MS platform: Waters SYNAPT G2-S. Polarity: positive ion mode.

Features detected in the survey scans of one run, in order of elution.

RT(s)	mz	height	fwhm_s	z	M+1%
96	252.123	9.2e2	14	-	-
96	426.176	6.3e2	9	-	-
96	296.112	5.4e2	8	-	-
97	206.117	7.3e3	5	-	-
97	132.102	7.1e3	6	-	-
97	146.060	6.4e3	5	-	-
97	179.070	5.1e3	7	-	-
97	261.144	4.9e3	8	-	-
97	286.140	4.6e3	7	1	18
97	198.124	4.5e3	7	-	-
97	310.176	4.4e3	8	-	-
97	197.092	4.0e3	9	-	-
97	255.134	3.9e3	5	-	-
97	205.097	3.0e3	5	-	-
97	223.144	2.3e3	11	-	-
97	250.144	2.3e3	7	-	-
97	162.091	2.2e3	5	-	-
97	180.113	1.8e3	6	-	-
97	235.144	1.7e3	6	-	-
97	290.068	1.4e3	7	-	-
97	249.087	1.2e3	11	-	-
97	148.041	8.4e2	8	-	-
97	341.171	6.8e2	11	-	-
99	382.110	7.3e3	5	-	-
99	313.139	6.0e3	5	-	-
99	207.065	5.0e3	7	-	-
99	167.118	4.3e3	6	-	-
99	125.097	3.6e3	6	-	-
99	242.139	3.4e3	5	-	-
99	226.070	3.0e3	5	-	-
99	336.154	3.0e3	5	-	-
99	307.165	2.8e3	7	-	-
99	198.076	2.8e3	10	-	-
99	253.154	2.5e3	6	-	-
99	422.201	2.5e3	4	-	-
99	140.071	2.5e3	5	-	-
99	366.115	2.4e3	5	-	-
99	265.155	2.0e3	9	-	-
99	623.121	1.9e3	8	-	-
99	301.175	1.8e3	9	-	-
99	163.087	1.6e3	4	-	-
99	344.181	1.5e3	8	-	-
99	229.099	1.3e3	7	-	-
99	284.161	9.6e2	6	-	-
99	232.098	9.3e2	11	-	-
99	125.060	9.0e2	9	-	-
99	325.176	9.0e2	12	-	-
100	265.118	9.2e3	3	-	-
100	426.197	7.0e3	7	-	-
100	239.139	6.2e3	6	-	-
100	156.102	6.0e3	5	-	-
100	287.160	3.9e3	8	-	-
100	247.108	3.8e3	6	-	-
100	155.071	3.8e3	5	-	-
100	177.102	3.5e3	6	-	-
100	219.114	3.3e3	7	-	-
100	134.061	2.9e3	5	-	-
100	359.131	2.8e3	5	-	-
100	348.069	2.7e3	7	-	-
100	123.044	2.2e3	6	-	-
100	277.118	1.9e3	11	-	-
100	290.105	1.3e3	6	-	-
100	246.113	1.2e3	11	-	-
100	263.103	1.1e3	8	-	-
100	202.087	1.0e3	7	-	-
100	316.121	9.5e2	6	-	-
100	309.180	9.0e2	7	-	-
100	216.068	5.3e2	14	-	-
101	235.108	9.3e3	4	-	-
101	166.087	5.1e3	9	-	-
101	152.071	4.8e3	4	-	-
101	110.060	3.3e3	7	-	-
101	183.113	2.9e3	6	-	-
101	191.118	1.6e3	3	-	-
101	155.118	1.5e3	7	-	-
101	245.082	1.4e3	6	-	-
101	289.120	1.4e3	8	-	-
101	261.090	1.3e3	10	-	-
101	241.121	7.9e2	7	-	-
101	308.196	6.8e2	10	-	-
101	268.118	6.1e2	5	-	-
102	245.160	6.5e3	4	-	-
102	271.060	6.3e3	3	-	-
102	284.147	5.9e3	7	-	-
102	262.110	5.9e3	5	-	-
102	226.143	3.9e3	3	-	-
102	262.164	2.8e3	6	-	-
102	151.112	2.4e3	4	-	-
102	231.170	2.3e3	10	-	-
102	109.101	1.9e3	4	-	-
102	147.082	1.7e3	7	-	-
102	214.143	1.4e3	9	-	-
102	339.156	1.3e3	12	-	-
103	184.097	5.8e3	4	1	12
103	360.128	4.9e3	3	-	-
103	130.050	4.4e3	12	-	-
103	220.064	4.1e3	4	-	-
103	401.237	3.8e3	4	-	-
103	230.102	3.4e3	5	-	-
103	252.085	1.8e3	5	-	-
